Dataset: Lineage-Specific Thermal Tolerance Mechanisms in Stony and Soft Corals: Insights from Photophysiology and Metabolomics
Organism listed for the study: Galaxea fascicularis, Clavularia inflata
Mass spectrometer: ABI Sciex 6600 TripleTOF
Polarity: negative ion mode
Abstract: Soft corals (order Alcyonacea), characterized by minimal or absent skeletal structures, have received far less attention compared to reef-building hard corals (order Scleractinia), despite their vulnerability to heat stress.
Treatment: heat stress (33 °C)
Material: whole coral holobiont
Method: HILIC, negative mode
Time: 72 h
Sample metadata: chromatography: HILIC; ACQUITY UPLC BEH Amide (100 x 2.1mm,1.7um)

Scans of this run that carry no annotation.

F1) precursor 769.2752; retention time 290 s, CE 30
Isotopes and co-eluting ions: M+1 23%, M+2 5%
515.180[100%]

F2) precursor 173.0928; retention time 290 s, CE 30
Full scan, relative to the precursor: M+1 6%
136.938[100%]

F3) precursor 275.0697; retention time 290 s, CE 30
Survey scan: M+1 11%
243.049[6%]
238.972[20%]
214.971[12%]
151.001[6%]
141.005[100%]
125.009[38%]
116.998[14%]
99.008[8%]
97.030[10%]
89.028[25%]
83.011[7%]

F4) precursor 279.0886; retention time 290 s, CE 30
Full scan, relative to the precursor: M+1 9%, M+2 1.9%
117.035[77%]
87.008[100%]
71.015[60%]
43.002[70%]

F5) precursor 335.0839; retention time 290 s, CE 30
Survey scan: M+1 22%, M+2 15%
275.065[40%]
155.017[11%]
141.003[100%]
125.009[12%]
119.034[8%]
101.026[7%]
80.920[5%]
59.017[4%]

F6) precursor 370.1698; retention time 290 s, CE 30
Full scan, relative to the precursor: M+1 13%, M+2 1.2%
116.072[100%]

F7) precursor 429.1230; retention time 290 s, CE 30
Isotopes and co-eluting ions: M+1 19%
72.993[100%]

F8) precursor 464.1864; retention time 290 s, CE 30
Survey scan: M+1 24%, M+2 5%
210.088[100%]
168.078[18%]

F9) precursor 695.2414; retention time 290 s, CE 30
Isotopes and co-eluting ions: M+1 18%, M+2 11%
635.144[4%]
515.181[52%]
441.140[100%]
440.157[4%]

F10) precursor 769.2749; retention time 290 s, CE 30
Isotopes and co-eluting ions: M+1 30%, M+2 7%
515.181[100%]

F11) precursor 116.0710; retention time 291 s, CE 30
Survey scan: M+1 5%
116.071[100%]

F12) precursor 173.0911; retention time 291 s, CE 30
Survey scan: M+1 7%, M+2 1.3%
116.073[100%]

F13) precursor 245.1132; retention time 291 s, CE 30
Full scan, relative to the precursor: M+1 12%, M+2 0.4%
166.985[74%]
128.069[65%]
97.079[90%]
61.987[9%]
45.035[100%]

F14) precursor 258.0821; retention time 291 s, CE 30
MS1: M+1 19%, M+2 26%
130.089[12%]
116.073[100%]
116.065[35%]
59.015[17%]

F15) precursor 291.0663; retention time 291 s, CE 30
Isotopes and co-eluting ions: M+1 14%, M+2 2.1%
212.934[90%]
156.980[100%]

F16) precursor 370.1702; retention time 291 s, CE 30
116.071[100%]

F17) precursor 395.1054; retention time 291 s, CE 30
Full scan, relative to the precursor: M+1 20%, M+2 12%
335.082[43%]
275.062[100%]
141.007[35%]
59.014[9%]

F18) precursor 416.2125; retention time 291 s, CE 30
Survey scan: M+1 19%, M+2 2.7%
386.213[6%]
372.210[8%]
372.186[100%]
355.156[32%]
338.139[40%]
294.145[22%]
258.149[9%]
214.156[8%]
187.103[19%]
169.093[7%]
144.085[8%]
130.063[18%]

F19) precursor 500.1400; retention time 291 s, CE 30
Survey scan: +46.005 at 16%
456.300[5%]
336.084[5%]
246.117[98%]
245.115[100%]
202.056[14%]
200.058[11%]
172.082[8%]
168.066[44%]
138.055[14%]
127.093[5%]

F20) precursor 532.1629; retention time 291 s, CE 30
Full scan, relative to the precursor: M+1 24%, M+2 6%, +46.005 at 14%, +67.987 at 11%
434.028[7%]
61.988[100%]

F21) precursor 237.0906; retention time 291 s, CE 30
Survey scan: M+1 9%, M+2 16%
237.090[95%]
207.079[6%]
176.971[12%]
158.961[81%]
106.980[6%]
79.957[100%]
73.040[7%]
59.015[5%]

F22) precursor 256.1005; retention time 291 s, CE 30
61.988[100%]

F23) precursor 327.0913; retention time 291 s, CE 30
72.993[100%]

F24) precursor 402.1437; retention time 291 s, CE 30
148.044[100%]
148.004[17%]
147.036[17%]
86.031[7%]
61.990[8%]
46.998[19%]

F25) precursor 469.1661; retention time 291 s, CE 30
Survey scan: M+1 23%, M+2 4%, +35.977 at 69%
215.102[6%]
134.047[100%]

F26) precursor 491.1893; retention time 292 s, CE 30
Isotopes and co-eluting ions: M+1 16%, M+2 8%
237.090[100%]

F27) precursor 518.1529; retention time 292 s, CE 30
275.067[7%]
264.052[25%]
246.044[9%]
237.094[5%]
202.054[100%]
168.065[79%]
150.062[9%]
138.054[16%]

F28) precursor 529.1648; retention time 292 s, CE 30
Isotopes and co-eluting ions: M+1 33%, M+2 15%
529.160[14%]
469.178[8%]
275.064[82%]
134.045[100%]

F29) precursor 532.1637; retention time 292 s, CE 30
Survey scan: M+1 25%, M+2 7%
61.989[100%]

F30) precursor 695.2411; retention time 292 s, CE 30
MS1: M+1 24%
515.178[50%]
441.138[100%]

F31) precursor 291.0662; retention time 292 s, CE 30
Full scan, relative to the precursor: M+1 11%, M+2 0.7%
156.975[100%]
140.988[22%]
59.016[11%]

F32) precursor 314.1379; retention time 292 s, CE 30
254.098[57%]
253.093[9%]
162.048[7%]
161.046[6%]
144.038[4%]
143.036[5%]
126.029[5%]
120.039[11%]
119.036[19%]
114.029[7%]
113.023[7%]
102.029[15%]
101.023[29%]
91.042[6%]
90.027[12%]
89.024[78%]
88.013[5%]
87.008[6%]
72.015[7%]
71.014[21%]
60.018[15%]
59.014[100%]

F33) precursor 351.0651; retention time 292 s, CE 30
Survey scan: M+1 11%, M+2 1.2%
351.069[11%]
317.118[21%]
317.093[21%]
291.039[71%]
248.968[19%]
201.015[17%]
189.010[24%]
171.001[35%]
156.985[100%]
154.019[66%]
95.971[23%]
59.012[16%]

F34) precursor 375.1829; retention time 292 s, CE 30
357.043[29%]
345.166[100%]
315.169[27%]
301.152[60%]
271.174[13%]
222.991[46%]
216.999[74%]
173.010[10%]
130.085[79%]
120.014[25%]
59.013[30%]

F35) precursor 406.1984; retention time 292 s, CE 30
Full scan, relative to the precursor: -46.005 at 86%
152.004[16%]
126.020[100%]

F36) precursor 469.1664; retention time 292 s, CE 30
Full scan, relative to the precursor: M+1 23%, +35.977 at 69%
215.107[7%]
134.047[100%]

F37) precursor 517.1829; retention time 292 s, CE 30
517.181[100%]
425.132[4%]

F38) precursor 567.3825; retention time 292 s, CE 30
567.386[26%]
253.092[100%]

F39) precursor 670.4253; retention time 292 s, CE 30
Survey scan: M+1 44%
670.424[100%]
626.399[31%]
550.047[7%]

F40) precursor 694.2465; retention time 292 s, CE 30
634.123[12%]
574.130[6%]
514.173[58%]
440.151[100%]
440.130[33%]

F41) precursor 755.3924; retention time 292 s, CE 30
755.403[100%]
711.369[21%]
711.331[2%]
667.367[6%]
667.334[10%]

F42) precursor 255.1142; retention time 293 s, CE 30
83.015[17%]
71.012[78%]
59.016[100%]
43.018[30%]

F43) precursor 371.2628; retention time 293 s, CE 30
327.277[18%]
327.164[25%]
225.161[20%]
214.204[15%]
197.166[10%]
145.096[99%]
140.068[12%]
117.078[15%]
116.929[100%]
116.075[24%]
99.925[7%]
59.012[21%]

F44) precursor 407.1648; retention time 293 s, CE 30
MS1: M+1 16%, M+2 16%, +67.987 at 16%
363.141[38%]
363.128[66%]
333.132[27%]
333.120[18%]
289.140[25%]
289.125[17%]
254.950[24%]
232.111[30%]
195.109[35%]
153.066[70%]
153.031[6%]
148.042[69%]
139.059[12%]
126.056[100%]
109.074[44%]
103.050[20%]
59.013[19%]

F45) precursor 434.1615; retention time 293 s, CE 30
180.065[100%]
89.022[11%]

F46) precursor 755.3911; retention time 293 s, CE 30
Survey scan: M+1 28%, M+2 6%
755.396[100%]
711.364[16%]
667.349[4%]
635.130[1%]

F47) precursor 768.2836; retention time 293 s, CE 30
514.179[100%]

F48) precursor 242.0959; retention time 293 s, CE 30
124.012[27%]
61.989[100%]

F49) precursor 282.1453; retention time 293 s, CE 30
167.082[52%]
61.988[100%]

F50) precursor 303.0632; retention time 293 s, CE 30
138.054[26%]
100.002[100%]
42.001[29%]

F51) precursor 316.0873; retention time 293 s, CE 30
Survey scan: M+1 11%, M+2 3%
61.989[100%]

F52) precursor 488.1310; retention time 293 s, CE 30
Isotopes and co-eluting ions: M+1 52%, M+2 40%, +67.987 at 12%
444.192[67%]
441.147[100%]
381.128[93%]
134.045[37%]
128.038[94%]
113.026[17%]

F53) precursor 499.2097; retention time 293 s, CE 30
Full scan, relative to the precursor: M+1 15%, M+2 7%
245.115[100%]
171.081[4%]

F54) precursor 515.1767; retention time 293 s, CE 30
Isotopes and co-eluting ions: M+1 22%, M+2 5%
515.180[100%]
423.130[10%]
331.087[1%]
279.092[1%]

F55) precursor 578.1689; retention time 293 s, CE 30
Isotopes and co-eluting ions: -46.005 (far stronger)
518.139[6%]
515.178[100%]
423.128[13%]
324.195[14%]
61.988[5%]

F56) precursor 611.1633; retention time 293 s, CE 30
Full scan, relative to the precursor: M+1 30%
551.161[41%]
551.124[76%]
529.193[27%]
529.161[34%]
515.179[100%]
357.079[44%]
357.061[47%]
321.032[16%]
295.050[25%]

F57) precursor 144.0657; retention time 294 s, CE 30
42.000[100%]

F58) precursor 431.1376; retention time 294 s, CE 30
387.198[14%]
252.987[28%]
177.039[100%]
176.052[9%]
133.049[58%]
117.017[8%]
116.926[12%]
73.031[61%]
72.997[9%]
59.014[37%]

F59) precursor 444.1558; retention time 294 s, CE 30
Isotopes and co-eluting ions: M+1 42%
444.149[100%]
441.132[8%]
400.235[51%]
202.055[10%]
190.057[35%]
146.073[26%]
145.071[7%]
138.060[9%]

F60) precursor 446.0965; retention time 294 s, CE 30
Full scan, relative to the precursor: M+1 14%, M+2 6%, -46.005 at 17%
446.092[100%]
148.045[18%]
96.959[6%]

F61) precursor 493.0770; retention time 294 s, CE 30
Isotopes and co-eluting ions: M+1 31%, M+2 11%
386.228[56%]
373.027[77%]
351.052[21%]
335.077[52%]
253.116[27%]
253.094[100%]
239.082[44%]
238.983[35%]
238.966[40%]
224.041[43%]
89.027[22%]
61.990[14%]
59.014[13%]

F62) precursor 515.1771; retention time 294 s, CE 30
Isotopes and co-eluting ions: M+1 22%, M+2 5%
515.181[100%]
423.131[10%]
331.085[1%]
279.091[1%]

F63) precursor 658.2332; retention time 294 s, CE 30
515.173[100%]
469.161[20%]
188.054[15%]
144.064[41%]
82.068[9%]
